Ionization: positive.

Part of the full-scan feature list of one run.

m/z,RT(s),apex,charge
141.967,515,6.9e1,-
275.880,516,1.1e1,-
114.075,516,1.0e1,-
112.018,517,6.7e1,-
115.966,517,3.0e1,-
100.508,517,3.2e1,-
145.929,518,1.2e1,-
139.026,518,1.0e1,-
141.963,519,6.9e1,-
145.956,520,1.7e1,-
391.285,520,6.1e0,-
139.994,520,3.8e1,-
184.978,520,2.0e1,-
131.977,521,6.1e0,-
110.021,522,4.1e1,-
186.961,522,6.7e1,-
201.033,522,6.1e0,-
126.983,522,4.1e0,-
102.509,523,5.1e0,-
117.962,523,1.2e1,-
155.981,524,5.3e0,-
159.975,525,2.1e1,-
114.976,525,1.5e1,-
199.986,525,7.9e0,-
112.960,526,2.1e1,-
100.018,527,9.1e0,-
101.069,527,7.1e0,-
1704.970,527,6.1e0,-
138.977,528,6.1e0,-
169.984,528,3.4e1,-
112.018,529,7.2e1,-
100.511,529,2.9e1,-
536.334,529,1.0e1,-
149.033,530,5.9e0,-
186.967,530,6.7e1,-
111.981,530,2.4e1,-
276.217,530,8.1e0,-
182.986,531,3.0e1,-
111.520,531,2.3e1,-
306.100,531,4.1e0,-
102.030,531,4.4e0,-
155.000,533,2.6e1,-
333.238,533,8.2e0,-
176.979,533,8.2e0,-
184.982,534,1.6e1,-
101.071,534,1.2e1,-
126.955,534,9.1e0,-
154.000,534,7.7e0,-
141.966,534,8.0e1,1
113.966,534,7.8e1,-
130.972,535,7.5e1,-
101.012,535,8.4e0,-
241.883,535,2.8e1,-
142.991,536,3.6e0,-
111.523,537,2.4e1,-
113.017,537,1.1e1,-
137.981,537,7.9e0,-
186.965,537,6.0e1,-
172.957,537,5.1e0,-
139.992,539,3.1e1,-
102.096,539,9.7e0,-
165.989,539,1.2e1,-
100.020,539,8.5e0,-
117.971,540,8.7e0,-
100.967,540,5.1e0,-
101.005,540,4.1e0,-
795.345,541,6.9e1,-
466.237,541,6.2e1,-
127.960,541,4.1e0,-
267.134,542,8.4e1,-
121.069,542,8.2e1,-
790.390,542,6.6e1,-
115.968,542,2.8e1,-
129.055,542,1.6e1,-
127.039,543,8.1e0,-
145.942,543,1.8e1,-
130.011,543,6.1e0,-
138.988,543,5.1e0,-
114.964,544,1.0e1,-
466.235,544,6.3e1,-
112.517,544,1.2e1,-
281.108,545,4.0e1,-
155.014,545,1.3e1,-
475.263,545,7.1e0,-
193.000,545,6.8e0,-
101.514,545,4.1e0,-
159.973,545,2.2e1,-
113.015,545,9.1e0,-
795.353,546,4.0e1,-
158.005,547,8.1e0,-
140.999,547,1.8e1,-
419.236,548,7.3e1,-
138.007,548,6.1e0,-
433.246,548,4.5e1,-
325.030,549,6.1e0,-
112.015,550,5.5e1,-
117.928,550,4.1e0,-
173.006,552,8.1e0,-
267.129,553,4.9e1,-
172.004,553,1.4e1,-
176.979,553,7.1e0,-
410.173,553,6.4e1,1
112.518,553,1.6e1,-
190.975,553,7.1e0,-
100.011,554,1.2e1,-
157.035,555,4.1e0,-
156.966,555,9.6e0,-
139.992,556,3.2e1,-
130.972,556,7.7e1,-
111.520,556,2.0e1,-
113.016,556,1.2e1,-
141.969,557,7.8e1,-
115.970,557,2.9e1,-
142.990,557,9.2e0,-
114.090,557,5.1e0,-
507.263,558,4.1e0,-
112.515,559,1.0e1,-
186.965,560,6.5e1,-
128.958,561,7.6e1,-
100.511,561,2.9e1,-
130.969,561,6.3e1,-
112.018,562,7.1e1,-
115.968,562,2.9e1,-
110.021,563,4.3e1,-
114.970,563,1.0e1,-
159.975,564,1.6e1,-
100.960,564,3.0e0,-
241.893,565,2.8e1,-
158.004,565,7.8e0,-
188.981,565,4.1e0,-
130.971,565,6.6e1,-
156.975,566,1.5e1,-
409.170,566,7.1e0,-
187.973,566,6.1e0,-
113.019,566,1.3e1,-
139.994,567,3.5e1,-
126.966,567,1.1e1,-
149.040,567,7.1e0,-
114.077,567,9.1e0,-
140.959,567,8.1e0,-
102.508,568,4.1e0,-
102.101,568,4.1e0,-
112.962,569,2.0e1,-
172.982,571,1.3e1,-
112.017,572,8.2e1,-
128.956,572,7.2e1,-
143.970,572,2.2e1,-
114.971,572,1.4e1,-
182.987,573,2.5e1,-
101.073,573,9.1e0,-
100.013,574,8.8e0,-
153.018,574,5.1e0,-
156.965,575,1.3e1,-
147.989,575,3.0e0,-
111.982,576,2.8e1,-
145.000,576,6.1e0,-
130.971,576,7.3e1,-
186.966,577,6.9e1,-
117.936,578,7.1e0,-
139.025,578,1.2e1,-
157.000,578,1.2e1,-
110.517,578,5.1e0,-
213.893,579,1.0e1,-
112.527,579,1.6e1,-
1179.301,579,4.1e0,-
190.980,579,3.0e0,-
293.882,579,3.0e0,-
130.007,580,4.1e0,-
100.511,581,3.0e1,-
111.987,581,3.0e1,-
156.981,581,1.7e1,-
112.955,581,1.3e1,-
145.938,582,1.9e1,-
125.961,582,4.7e0,-
413.253,582,4.1e0,-
115.968,584,2.8e1,-
143.969,584,2.4e1,-
166.001,584,1.0e1,-
184.991,584,2.5e1,-
139.993,585,3.8e1,-
111.981,585,2.2e1,-
142.991,585,1.3e1,-
141.015,585,1.0e1,-
114.087,586,8.3e0,-
110.023,586,5.0e1,-
113.017,586,1.7e1,-
128.957,587,7.2e1,-
110.019,587,4.5e1,-
110.524,587,7.1e0,-
127.971,587,7.1e0,-
408.800,588,3.0e0,-
183.088,588,3.4e1,-
137.980,588,8.1e0,-
128.953,589,6.4e1,-
141.966,589,7.7e1,-
944.075,589,7.0e0,-
243.892,590,1.1e1,-
102.033,590,6.1e0,-
239.901,590,5.9e0,-
187.958,590,5.1e0,-
113.016,591,1.3e1,-
101.058,591,1.0e1,-
147.064,591,4.0e0,-
112.963,592,2.0e1,-
254.917,592,5.1e0,-
143.964,592,2.3e1,-
275.891,592,1.2e1,-
165.985,592,1.0e1,-
110.521,593,1.1e1,-
100.011,593,8.1e0,-
1461.196,593,4.1e0,-
111.519,593,3.1e1,-
130.970,594,6.0e1,-
186.968,595,6.4e1,-
145.936,596,1.3e1,-
446.264,597,8.2e1,-
156.977,597,2.3e1,-
102.094,598,5.9e0,-
111.981,598,2.7e1,-
447.258,598,2.5e1,-
141.001,598,1.9e1,-
145.925,598,8.2e0,-
140.960,599,9.1e0,-
139.991,599,4.1e1,-
101.516,599,7.2e0,-
304.899,599,6.1e0,-
115.970,600,3.1e1,-
169.984,601,2.3e1,-
125.970,601,7.1e0,-
128.958,602,6.7e1,-
119.085,602,1.3e1,-
112.960,602,1.7e1,-
109.515,602,6.1e0,-
112.017,603,9.4e1,-
110.020,603,4.0e1,-
337.243,603,8.5e1,-
141.960,603,6.9e1,-
128.955,603,6.7e1,-
184.990,603,2.9e1,-
144.981,603,7.1e0,-
156.993,604,1.0e1,-
176.974,604,7.2e0,-
115.966,604,2.3e1,-
172.000,604,1.9e1,-
242.887,604,7.1e0,-
100.511,606,4.2e1,-
114.966,606,9.9e0,-
160.963,606,4.1e0,-
112.515,606,1.2e1,-
153.982,606,9.2e0,-
112.519,607,1.3e1,-
114.074,607,1.2e1,-
113.967,607,8.1e1,-
139.989,608,4.0e1,-
145.949,608,1.8e1,-
130.967,608,5.6e1,-
143.966,608,3.1e1,-
149.954,608,1.3e1,-
155.014,608,9.7e0,-
130.972,609,5.6e1,-
121.095,609,9.1e0,-
101.072,609,9.9e0,-
154.984,610,2.4e1,-
115.968,610,3.0e1,-
111.989,610,2.5e1,-
182.984,610,2.3e1,-
102.035,610,9.1e0,-
114.080,610,7.1e0,-
346.298,611,8.0e1,-
704.849,611,4.2e1,-
628.278,611,9.1e0,-
119.089,611,9.1e0,-
677.382,611,7.8e1,-
368.157,611,6.7e1,-
571.250,611,3.7e1,-
139.994,611,3.6e1,-
169.979,611,1.6e1,-
261.231,612,1.1e2,-
335.267,612,1.0e2,-
415.220,612,7.0e1,-
515.320,612,5.4e1,-
573.248,612,1.9e1,1
515.332,612,6.2e1,-
366.649,612,3.4e1,-
135.120,612,3.2e1,-
569.240,613,3.1e1,-
729.289,613,1.1e1,-
705.337,613,7.1e1,-
732.295,613,5.6e1,-
568.236,613,2.6e1,-
460.263,614,3.7e1,-
615.285,614,1.7e1,-
835.207,614,9.1e0,-
191.185,615,3.0e1,-
156.965,615,1.0e1,-
358.666,615,8.1e0,-
346.299,615,7.7e1,-
677.391,615,6.6e1,-
110.021,615,4.1e1,-
705.845,615,4.0e1,-
151.104,615,1.4e1,-
696.432,616,3.2e1,-
660.360,617,6.5e1,-
114.079,617,8.1e0,-
477.284,617,7.4e1,-
498.315,617,6.6e1,-
100.017,617,7.1e0,-
143.966,618,3.2e1,-
135.119,618,3.0e1,-
404.377,618,1.4e1,-
381.266,618,9.2e1,-
1032.549,618,2.3e1,-
141.971,619,6.8e1,-
367.654,620,5.0e1,-
112.515,620,1.5e1,-
169.982,620,2.3e1,-
477.292,621,7.7e1,-
110.018,621,3.3e1,-
297.262,621,1.4e1,-
365.637,621,9.1e0,-
101.071,621,8.8e0,-
617.243,622,3.0e1,-
779.307,622,1.8e1,-
241.889,622,2.2e1,-
159.967,622,1.5e1,-
673.293,622,1.3e1,-
110.022,623,4.1e1,-
184.076,623,1.0e1,-
286.131,624,1.3e1,-
734.211,624,6.1e0,-
115.966,624,3.0e1,-
143.956,625,1.7e1,-
141.968,625,7.0e1,-
113.968,625,5.8e1,-
453.244,625,1.4e1,-
141.012,626,1.0e1,-
677.376,626,7.4e1,-
1376.793,626,2.2e1,-
112.957,626,1.1e1,-
624.281,627,4.1e0,-
706.351,627,8.8e1,-
368.658,627,2.5e1,-
703.396,627,1.8e1,-
368.146,628,6.2e1,-
1375.732,628,4.5e1,-
515.320,629,7.4e1,-
568.237,629,2.7e1,-
633.273,629,2.0e1,-
1042.527,629,1.7e1,-
368.155,629,6.1e1,-
733.313,629,6.0e1,-
113.969,629,5.7e1,-
673.315,629,3.4e1,-
1353.705,629,9.1e0,-
776.324,629,7.5e0,-
1045.548,630,1.1e1,-
1152.682,631,1.9e1,-
110.520,631,9.1e0,-
521.281,631,4.1e1,-
182.983,631,2.6e1,-
697.413,631,1.5e1,-
165.985,632,1.2e1,-
128.956,632,5.2e1,-
139.994,632,3.5e1,-
154.996,632,2.6e1,-
674.320,632,8.1e0,-
159.970,633,1.5e1,-
112.966,633,1.2e1,-
101.082,633,6.1e0,-
112.513,633,1.4e1,-
458.272,633,8.1e0,-
158.016,633,7.9e0,-
114.969,634,1.0e1,-
181.129,634,2.0e1,-
186.969,635,5.1e1,-
115.966,635,2.8e1,-
143.968,635,2.7e1,-
256.934,635,6.1e0,-
366.145,635,2.9e1,-
668.357,635,1.0e1,-
100.511,636,3.7e1,-
158.967,637,1.1e2,-
540.315,637,5.0e1,-
110.020,637,4.6e1,-
113.016,638,1.8e1,-
113.968,639,6.8e1,-
389.004,639,4.1e0,-
125.990,639,3.1e0,-
412.218,639,1.8e1,-
240.108,639,9.1e0,-
184.993,640,3.5e1,-
578.243,640,6.1e0,-
100.011,641,1.4e1,-
112.960,641,2.3e1,-
354.277,642,8.7e1,-
287.124,642,1.0e1,-
705.825,642,9.6e0,-
172.975,642,7.1e0,-
223.992,642,6.9e0,-
145.962,643,1.2e1,-
